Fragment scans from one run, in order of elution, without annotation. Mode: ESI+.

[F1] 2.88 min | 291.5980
high: 280.089 271.082 237.027 | mid: 285.073 282.044 272.051 269.067 267.087 255.036 254.047 251.067 221.046 199.062 85.024

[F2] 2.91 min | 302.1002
high: 302.100 300.092 | mid: 281.805 273.047 260.130 259.097 258.077 239.056 228.071 221.080 219.029 209.033 203.172 196.123

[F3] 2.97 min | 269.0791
high: 269.082 | mid: 254.920 244.894 238.118 223.062 221.002 201.167 195.023 191.006 188.081 176.081 169.058 140.987 139.062

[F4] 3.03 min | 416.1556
high: 416.157 384.159 167.068 | mid: 384.683 375.154 362.656 362.148 324.132 290.757 207.067 181.046 177.054 173.059 147.048

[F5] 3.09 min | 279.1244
high: 279.124 | mid: 261.079 191.065 190.060 189.054 187.050 161.060 | low: 277.177 267.067 261.122 219.941 181.007 169.934 164.997

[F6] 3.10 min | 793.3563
high: 793.357 | mid: 776.320 775.355 765.377 729.354 711.348 684.333 437.157 295.189 294.184 229.087 213.092 207.064 189.056

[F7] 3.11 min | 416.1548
high: 416.155 384.153 | mid: 407.151 387.104 386.655 385.681 384.654 375.140 362.651 362.140 314.133 299.053 257.030 147.038

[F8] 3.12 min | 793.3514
high: 793.362 | mid: 729.361 711.350 630.291 436.134 369.102 335.138 312.185 311.107 283.118 269.129 207.068 183.144 177.059

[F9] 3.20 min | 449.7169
high: 288.086 273.064 | mid: 400.683 400.183 386.191 371.670 289.092 274.066 240.099 226.121 159.091 130.065 105.035 104.054

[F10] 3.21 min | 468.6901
high: 468.691 | mid: 466.129 304.075 130.064 | low: 467.140 460.682 460.174 454.696 396.153 395.653 389.174 289.058 170.059 131.070

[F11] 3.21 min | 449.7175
high: 288.086 273.065 240.102 | mid: 289.090 280.113 228.135 226.118 226.103 159.093 156.089 133.025 130.065 99.042 84.041

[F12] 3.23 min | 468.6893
high: 468.691 460.184 | mid: 467.151 466.180 466.138 460.700 459.685 425.178 395.148 330.130 304.078 253.101 147.044 130.066

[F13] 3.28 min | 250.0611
high: 250.061 | mid: 238.113 236.039 218.044 195.112 165.048 163.046 162.070 157.104 144.049 127.037 120.902 98.971 85.028

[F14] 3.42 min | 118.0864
high: 118.086 | mid: 117.072

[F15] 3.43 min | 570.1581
high: 552.147 404.092 345.241 338.112 314.144 308.089 226.058 177.030 | mid: 568.176 553.154 405.101 405.035 207.065 131.050

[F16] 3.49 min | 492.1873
high: 244.134 188.070 | mid: 427.145 249.071 245.135 189.074 177.056 | low: 377.049 282.116 263.060 206.981 203.071 134.038 131.047

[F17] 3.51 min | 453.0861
high: 245.080 203.071 | mid: 342.059 288.087 247.090 246.077 187.039 175.036 | low: 451.237 450.199 406.113 316.042 191.077 119.083

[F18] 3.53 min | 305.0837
high: 243.103 189.056 | mid: 305.080 290.083 259.092 259.061 255.101 244.107 226.083 203.073 187.035 159.040 131.048 109.097

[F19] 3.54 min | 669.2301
high: 441.155 269.081 251.068 | mid: 669.237 667.238 647.223 442.159 408.667 388.143 254.120 253.106 252.072 217.085 207.066

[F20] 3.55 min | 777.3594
high: 777.360 312.193 183.149 | mid: 760.347 549.228 495.211 335.137 294.183 267.116 263.137 233.095 229.085 211.142 207.069

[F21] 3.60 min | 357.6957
high: 299.154 197.127 169.134 136.076 | mid: 342.213 334.660 299.117 273.104 258.126 225.146 210.124 187.103 182.074 127.086

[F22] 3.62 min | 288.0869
high: 288.090 273.067 230.045 | mid: 276.075 275.070 274.067 272.123 236.130 229.081 225.830 220.934 202.084 199.065 | low: 160.077

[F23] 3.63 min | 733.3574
high: 733.362 715.390 714.380 708.368 693.344 692.339 664.343 376.673 169.133 | mid: 696.374 665.344 518.265 377.170 354.651

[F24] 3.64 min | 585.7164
high: 377.172 376.670 | mid: 584.198 583.206 378.172 377.668 369.141 355.160 354.658 323.056 231.104 207.066 177.052 | low: 175.044

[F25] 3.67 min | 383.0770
high: 383.080 313.137 105.034 | mid: 365.148 350.774 340.123 322.097 299.024 298.120 288.131 261.074 254.040 207.007 142.991

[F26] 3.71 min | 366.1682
high: 366.172 | mid: 356.350 353.146 325.133 324.093 311.120 277.132 272.105 247.094 241.096 232.081 208.105 178.060 167.074

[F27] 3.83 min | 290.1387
high: 245.082 | mid: 275.083 251.072 246.083 233.108 203.072 130.063 | low: 276.075 258.042 227.046 217.059 212.140 204.071

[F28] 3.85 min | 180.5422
high: 178.038 169.035 | mid: 174.987 169.207 160.156 160.030 159.043 158.021 151.023 149.020 141.020 120.013 113.965 84.959

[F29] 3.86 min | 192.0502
high: 188.084 181.041 180.067 178.062 178.031 174.994 168.020 167.986 160.029 159.008 149.015 122.971 88.968 | mid: 189.033

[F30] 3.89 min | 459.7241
high: 459.725 | low: 450.710 378.196 360.674 353.668 318.150 304.131 279.138 267.137 229.096 207.069 195.079 185.095 107.052

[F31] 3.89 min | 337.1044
high: 337.104 | mid: 315.077 313.927 311.925 299.870 287.070 282.100 276.941 231.048 211.052 145.064 137.064 134.992 126.967

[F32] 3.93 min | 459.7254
high: 459.726 | low: 446.234 445.720 410.191 360.681 353.669 352.142 326.091 318.147 243.104 238.083 229.080 225.074 189.058

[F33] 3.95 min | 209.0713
high: 209.073 200.052 195.067 189.055 184.969 176.041 175.041 157.025 155.088 137.957 97.992 | mid: 194.041 192.082 179.058

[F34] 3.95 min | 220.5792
high: 209.071 208.051 | mid: 208.212 205.141 204.184 203.067 189.054 185.067 159.041 154.990 135.088 131.971 105.031 87.046

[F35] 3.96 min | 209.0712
high: 209.071 207.065 189.054 186.965 186.056 184.972 174.984 173.059 165.069 162.009 155.087 147.052 139.015 97.989

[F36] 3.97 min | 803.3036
high: 543.199 540.193 301.104 283.095 243.102 | mid: 577.176 544.205 541.190 540.691 335.080 302.109 284.098 281.081 244.106

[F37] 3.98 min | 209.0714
high: 209.071 207.071 201.072 195.061 193.996 189.055 186.056 185.050 184.964 176.044 172.041 144.058 116.006 97.991

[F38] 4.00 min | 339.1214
high: 339.119 337.109 | mid: 282.096 | low: 337.060 322.075 318.105 305.113 287.163 281.144 281.017 268.123 233.085 204.157 159.031

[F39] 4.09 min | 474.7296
high: 474.730 460.738 460.238 | mid: 465.722 435.953 340.161 331.184 312.964 273.101 251.078 245.113 243.098 185.039 165.068

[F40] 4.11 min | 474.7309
high: 474.732 | mid: 466.241 465.738 460.740 459.731 | low: 451.725 416.149 414.853 382.699 298.276 251.076 212.080 209.096 118.000

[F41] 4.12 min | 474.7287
high: 474.731 | low: 467.739 466.219 461.233 460.223 459.718 456.719 418.192 411.206 389.222 251.089 234.086 234.022 207.064

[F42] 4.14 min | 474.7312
high: 474.732 | mid: 465.723 460.732 459.727 | low: 473.196 473.138 467.733 466.737 466.228 452.223 446.235 411.199 345.657 203.002

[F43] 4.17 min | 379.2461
high: 379.251 277.181 277.148 | mid: 369.085 362.870 362.053 358.675 354.995 336.904 333.140 324.125 231.952 229.101 159.077

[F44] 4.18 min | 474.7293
high: 474.729 | mid: 472.226 466.216 465.726 460.730 | low: 473.222 467.737 461.220 459.728 451.733 411.197 354.655 305.130 227.090

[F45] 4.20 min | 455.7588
high: 86.096 | mid: 455.758 410.083 407.713 406.225 399.215 370.885 362.062 357.157 349.688 341.181 229.119 159.079 121.099

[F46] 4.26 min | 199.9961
high: 176.983 156.974 | mid: 194.993 185.044 178.977 176.011 175.979 157.974 157.078 155.088 142.080 140.957 107.062 103.005

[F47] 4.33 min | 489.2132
high: 489.207 443.207 | mid: 487.152 471.192 464.878 289.156 217.124 207.065 207.026 205.051 199.109 196.082 161.064 95.048

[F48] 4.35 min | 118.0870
high: 118.086 | mid: 91.053

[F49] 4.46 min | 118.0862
high: 118.086 | mid: 76.928

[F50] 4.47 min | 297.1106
high: 297.110 | mid: 293.235 282.085 273.081 250.951 248.945 248.851 248.104 235.167 209.036 166.094 147.048 121.106 99.041

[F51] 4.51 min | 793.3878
high: 793.389 | mid: 775.374 772.409 457.147 302.013 | low: 791.311 789.244 626.198 539.150 499.138 481.248 469.110 405.185 137.058

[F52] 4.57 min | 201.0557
high: 201.055 187.045 178.039 176.984 169.034 | mid: 197.059 194.980 172.082 163.969 160.025 158.965 147.119 133.103 130.075

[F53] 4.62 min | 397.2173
high: 397.216 303.142 265.160 199.114 173.096 | mid: 395.171 304.142 237.130 233.092 223.112 212.117 197.098 183.078 145.064

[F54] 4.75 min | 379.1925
high: 379.194 159.010 95.009 | low: 377.235 368.658 351.097 260.103 229.098 225.021 177.024 162.043 160.012 158.980 157.064

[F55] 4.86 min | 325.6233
high: 297.104 294.106 285.115 271.095 264.231 243.074 238.173 217.042 205.194 204.055 185.061 170.964 97.110 81.038

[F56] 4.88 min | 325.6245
high: 297.112 295.102 271.105 259.098 252.086 239.072 231.064 227.072 213.055 203.037 189.074 183.073 172.048 95.085

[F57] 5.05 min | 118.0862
high: 118.086 | mid: 76.926

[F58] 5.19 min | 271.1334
high: 271.134 258.115 258.068 257.069 255.157 253.116 235.091 231.100 220.053 214.052 201.054 186.065 173.061 157.064

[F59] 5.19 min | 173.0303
high: 164.052 150.014 132.000 | mid: 148.022 147.079 130.002 127.026 125.976 116.879 115.967 87.019

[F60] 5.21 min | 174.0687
high: 155.049 150.015 | mid: 172.060 171.039 164.998 164.052 160.052 158.005 155.015 147.043 136.029 129.992 123.023 99.001

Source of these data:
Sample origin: Citrus sinensis
Acquired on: maXis 4G
Study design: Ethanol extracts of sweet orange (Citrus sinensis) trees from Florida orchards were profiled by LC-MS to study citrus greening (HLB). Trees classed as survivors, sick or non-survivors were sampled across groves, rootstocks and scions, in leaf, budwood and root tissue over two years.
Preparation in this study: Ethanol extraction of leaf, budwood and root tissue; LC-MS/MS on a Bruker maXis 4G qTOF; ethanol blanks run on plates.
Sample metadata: extract: ethanol; setting: orchard grove; strain: Parson Brown scion; genotype: rootstock Sour Orange; material: Roots; disease rating: 4; health: Sick
Dataset: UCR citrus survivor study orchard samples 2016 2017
